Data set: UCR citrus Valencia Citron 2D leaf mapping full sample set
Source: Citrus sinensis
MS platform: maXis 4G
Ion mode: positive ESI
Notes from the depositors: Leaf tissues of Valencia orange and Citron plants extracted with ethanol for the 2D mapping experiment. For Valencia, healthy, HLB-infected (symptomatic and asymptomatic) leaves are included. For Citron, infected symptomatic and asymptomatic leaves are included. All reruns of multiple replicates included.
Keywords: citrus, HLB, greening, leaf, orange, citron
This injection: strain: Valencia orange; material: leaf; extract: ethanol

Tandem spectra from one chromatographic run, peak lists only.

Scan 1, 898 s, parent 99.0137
Strong: m/z 87.004 77.998
Medium: m/z 82.996 96.009 90.946 88.005 97.010
Weak: m/z 91.000 85.005 89.940 78.997 86.007 82.963 79.995 77.002 89.964

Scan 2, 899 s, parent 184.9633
Strong: m/z 141.959 159.969 130.965
Medium: m/z 90.949 113.963 88.933 128.950 163.939 106.942 118.941 100.942 128.935 131.973 99.950 112.950 102.944 134.969 111.953 89.937 179.955 97.967 101.027
Weak: m/z 153.955 114.965 177.972 125.966 114.930 135.943 145.926 132.947 149.964 149.979 181.949 115.965 116.948 117.943

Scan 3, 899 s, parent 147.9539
Strong: m/z 123.964 133.961
Medium: m/z 121.964 116.950 141.015 112.954 131.964
Weak: m/z 130.961 98.939 128.937 136.011

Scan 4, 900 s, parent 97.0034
Strong: m/z 87.004
Weak: m/z 78.000 90.948 92.953
